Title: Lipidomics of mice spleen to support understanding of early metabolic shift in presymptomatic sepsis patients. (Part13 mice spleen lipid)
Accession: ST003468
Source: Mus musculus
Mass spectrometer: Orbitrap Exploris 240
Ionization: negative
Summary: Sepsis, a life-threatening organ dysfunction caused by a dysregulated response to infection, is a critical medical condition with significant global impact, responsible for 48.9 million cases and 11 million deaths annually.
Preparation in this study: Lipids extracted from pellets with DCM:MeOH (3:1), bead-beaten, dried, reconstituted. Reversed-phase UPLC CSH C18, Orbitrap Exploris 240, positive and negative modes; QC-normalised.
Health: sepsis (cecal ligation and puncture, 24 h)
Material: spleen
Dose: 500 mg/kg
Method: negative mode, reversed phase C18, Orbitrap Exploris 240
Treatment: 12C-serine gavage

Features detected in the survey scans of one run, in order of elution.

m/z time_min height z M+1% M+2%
1134.061 10.26 3.1e5 1 72 -
1187.135 10.28 5.7e5 1 98 97
1089.161 10.29 5.9e5 1 101 63
1061.138 10.29 5.3e5 1 91 -
1064.137 10.29 4.6e5 1 70 34
857.610 10.29 3.6e5 - - -
953.121 10.30 1.7e6 1 89 83
1198.029 10.30 1.3e6 1 77 67
1196.031 10.30 7.8e5 1 97 -
1188.000 10.30 4.1e5 1 74 66
935.111 10.31 7.8e5 - - -
1139.154 10.31 6.1e5 1 107 104
1088.155 10.32 6.7e5 - - -
1063.136 10.32 6.4e5 - - -
926.081 10.34 9.8e5 1 69 -
936.111 10.35 1.3e6 1 76 65
928.079 10.35 1.1e6 1 63 47
1006.122 10.35 7.3e5 1 87 75
242.943 10.35 4.9e5 - - -
988.044 10.35 4.1e5 1 78 68
918.052 10.35 3.7e5 1 64 61
917.186 10.36 1.2e6 1 80 68
996.085 10.36 7.4e5 1 80 96
977.167 10.36 5.2e5 1 87 76
903.153 10.36 4.4e5 - - -
904.153 10.36 4.3e5 1 77 42
986.045 10.36 3.1e5 1 95 -
922.081 10.36 2.9e5 1 77 109
972.203 10.36 2.7e5 1 54 31
736.528 10.37 6.5e5 - - -
1128.180 10.40 4.5e5 - - -
288.936 10.40 3.2e5 - - -
1100.213 10.41 1.1e6 - - -
995.078 10.41 3.7e5 - - -
304.914 10.42 9.4e5 - - -
943.184 10.42 5.0e5 1 71 105
1140.085 10.42 2.9e5 - - -
1013.089 10.42 2.8e5 - - -
1013.200 10.43 9.7e5 - - -
1142.083 10.43 6.0e5 - - -
509.120 10.43 3.2e5 - - -
1129.116 10.43 3.2e5 - - -
1132.130 10.43 3.0e5 - - -
339.200 10.43 2.7e5 - - -
791.143 10.44 5.2e5 - - -
1071.153 10.44 5.0e5 - - -
671.099 10.44 4.3e5 - - -
1133.130 10.44 4.0e5 1 54 -
508.122 10.44 3.9e5 - - -
1074.163 10.44 2.8e5 - - -
461.116 10.45 2.5e6 1 41 20
1093.240 10.46 2.5e6 - - -
889.197 10.46 9.9e5 1 81 75
203.074 10.46 6.6e5 - - -
1014.199 10.46 6.4e5 - - -
1056.246 10.46 5.2e5 - - -
987.203 10.46 4.6e5 - - -
1032.469 10.46 3.9e5 - - -
507.121 10.47 1.1e6 - - -
1167.120 10.47 6.9e5 - - -
1139.240 10.47 5.8e5 - - -
223.021 10.47 3.3e5 - - -
1169.118 10.47 3.1e5 - - -
1031.147 10.47 2.8e5 - - -
789.144 10.48 8.8e5 1 78 -
1137.247 10.48 6.9e5 - - -
1059.231 10.48 6.5e5 1 94 -
1101.212 10.48 5.5e5 - - -
1070.145 10.48 4.4e5 - - -
1145.198 10.48 3.9e5 - - -
792.142 10.48 3.4e5 - - -
1069.144 10.48 3.2e5 - - -
1238.144 10.48 3.0e5 - - -
227.494 10.48 2.9e5 - - -
1047.238 10.49 8.5e5 - - -
1061.230 10.49 7.2e5 1 74 35
1025.436 10.49 5.6e5 - - -
226.025 10.49 5.2e5 - - -
225.032 10.49 5.0e5 - - -
1072.157 10.49 4.4e5 - - -
1174.151 10.49 4.0e5 - - -
964.483 10.50 9.0e5 1 58 -
902.513 10.50 7.7e5 - - -
805.195 10.50 5.7e5 - - -
1080.172 10.50 5.0e5 - - -
1044.175 10.50 4.4e5 - - -
317.072 10.50 4.4e5 - - -
1140.237 10.50 4.2e5 1 86 -
1030.142 10.50 3.9e5 - - -
1155.131 10.50 2.9e5 - - -
1050.252 10.51 8.9e5 - - -
803.196 10.51 8.2e5 - - -
1165.123 10.51 5.9e5 - - -
850.500 10.51 3.8e5 1 81 -
731.176 10.51 3.8e5 - - -
1086.248 10.51 3.8e5 - - -
201.071 10.51 3.6e5 - - -
672.100 10.51 3.4e5 - - -
1094.441 10.51 3.1e5 - - -
315.058 10.51 3.1e5 - - -
